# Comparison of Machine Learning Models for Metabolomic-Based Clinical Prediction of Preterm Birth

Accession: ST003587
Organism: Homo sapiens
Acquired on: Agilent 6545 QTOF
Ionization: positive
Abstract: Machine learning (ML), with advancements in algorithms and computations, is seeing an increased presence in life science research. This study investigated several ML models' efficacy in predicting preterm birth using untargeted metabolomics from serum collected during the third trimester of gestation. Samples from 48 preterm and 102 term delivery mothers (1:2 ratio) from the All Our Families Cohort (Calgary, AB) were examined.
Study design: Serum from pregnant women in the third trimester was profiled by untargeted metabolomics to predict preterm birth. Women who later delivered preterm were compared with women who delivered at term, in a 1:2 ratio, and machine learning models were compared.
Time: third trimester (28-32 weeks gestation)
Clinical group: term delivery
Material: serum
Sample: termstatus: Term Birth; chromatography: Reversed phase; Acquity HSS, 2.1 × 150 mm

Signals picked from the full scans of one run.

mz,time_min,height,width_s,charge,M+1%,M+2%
186.149,1.23,1.4e3,3,-,-,-
260.112,1.23,1.4e3,2,-,-,-
204.064,1.23,1.4e3,3,-,-,-
128.070,1.23,1.3e3,3,-,-,-
159.064,1.23,1.3e3,4,-,-,-
138.091,1.23,1.3e3,3,-,-,-
123.092,1.23,1.2e3,3,-,-,-
152.070,1.23,1.2e3,7,-,-,-
146.118,1.23,1.2e3,3,-,-,-
110.060,1.23,1.0e3,3,-,-,-
244.126,1.23,1.0e3,3,-,-,-
204.123,1.23,1.0e3,4,-,-,-
143.117,1.23,9.5e2,3,-,-,-
98.060,1.23,8.8e2,2,-,-,-
225.123,1.23,8.7e2,4,-,-,-
100.076,1.23,8.6e2,4,-,-,-
143.032,1.23,8.2e2,7,-,-,-
110.975,1.23,8.2e2,8,-,-,-
190.143,1.23,7.7e2,3,-,-,-
328.221,1.23,7.4e2,3,-,-,-
191.139,1.23,7.3e2,3,-,-,-
124.086,1.23,7.2e2,3,-,-,-
172.133,1.23,7.0e2,3,-,-,-
114.055,1.23,6.9e2,4,-,-,-
259.128,1.23,6.9e2,3,-,-,-
242.139,1.23,6.8e2,2,-,-,-
256.078,1.23,6.8e2,5,-,-,-
222.133,1.23,6.6e2,3,-,-,-
170.080,1.23,6.6e2,4,-,-,-
245.064,1.23,6.4e2,3,-,-,-
254.104,1.23,6.3e2,2,-,-,-
237.001,1.23,6.1e2,5,-,-,-
281.185,1.23,6.1e2,5,-,-,-
160.108,1.23,5.8e2,3,-,-,-
126.066,1.23,5.5e2,2,-,-,-
284.107,1.23,5.5e2,6,-,-,-
218.139,1.23,5.3e2,3,-,-,-
228.048,1.23,5.1e2,5,-,-,-
149.011,1.23,4.9e2,5,-,-,-
324.164,1.23,4.7e2,3,-,-,-
91.018,1.23,4.7e2,3,-,-,-
318.117,1.23,4.7e2,4,-,-,-
333.114,1.23,4.7e2,5,-,-,-
270.094,1.23,4.6e2,9,-,-,-
177.101,1.23,4.6e2,2,-,-,-
250.128,1.23,4.5e2,3,-,-,-
323.179,1.23,4.4e2,2,-,-,-
148.133,1.23,4.3e2,2,-,-,-
176.128,1.23,4.3e2,2,-,-,-
288.105,1.23,4.1e2,3,-,-,-
243.137,1.23,4.1e2,2,-,-,-
108.081,1.23,4.0e2,2,-,-,-
326.178,1.23,3.9e2,2,-,-,-
283.127,1.23,3.5e2,2,-,-,-
342.041,1.23,3.5e2,2,-,-,-
204.087,1.23,3.4e2,2,-,-,-
411.180,1.23,3.3e2,3,-,-,-
282.189,1.23,3.1e2,2,-,-,-
224.090,1.23,3.1e2,1,-,-,-
574.292,1.23,3.0e2,2,-,-,-
124.076,1.24,1.5e3,3,-,-,-
170.012,1.24,1.4e3,8,-,-,-
184.057,1.24,1.3e3,4,-,-,-
219.017,1.24,1.2e3,5,-,-,-
242.099,1.24,1.1e3,6,-,-,-
138.052,1.24,1.1e3,5,-,-,-
139.075,1.24,1.1e3,3,-,-,-
228.122,1.24,9.3e2,3,-,-,-
327.190,1.24,9.2e2,4,-,-,-
164.107,1.24,7.6e2,4,-,-,-
89.070,1.24,7.5e2,4,-,-,-
234.133,1.24,7.5e2,3,-,-,-
400.216,1.24,6.5e2,2,-,-,-
103.995,1.24,6.4e2,6,-,-,-
160.097,1.24,6.1e2,4,-,-,-
321.114,1.24,5.7e2,4,-,-,-
318.151,1.24,5.6e2,6,-,-,-
200.128,1.24,5.6e2,8,-,-,-
185.985,1.24,4.8e2,7,-,-,-
268.139,1.24,4.6e2,2,-,-,-
338.179,1.24,4.4e2,2,-,-,-
233.981,1.24,4.4e2,3,-,-,-
115.075,1.24,4.3e2,3,-,-,-
218.174,1.24,4.3e2,3,-,-,-
152.107,1.24,4.3e2,2,-,-,-
340.195,1.24,4.2e2,1,-,-,-
162.076,1.24,4.2e2,2,-,-,-
326.122,1.24,4.1e2,2,-,-,-
179.118,1.24,4.0e2,2,-,-,-
272.111,1.24,4.0e2,3,-,-,-
205.029,1.24,4.0e2,2,-,-,-
373.159,1.24,3.6e2,2,-,-,-
197.091,1.24,3.6e2,2,-,-,-
235.048,1.24,3.6e2,3,-,-,-
196.058,1.24,3.5e2,2,-,-,-
322.149,1.24,3.3e2,1,-,-,-
251.175,1.24,3.2e2,2,-,-,-
186.074,1.24,1.5e3,6,-,-,-
244.080,1.24,1.4e3,6,-,-,-
209.089,1.24,1.4e3,6,-,-,-
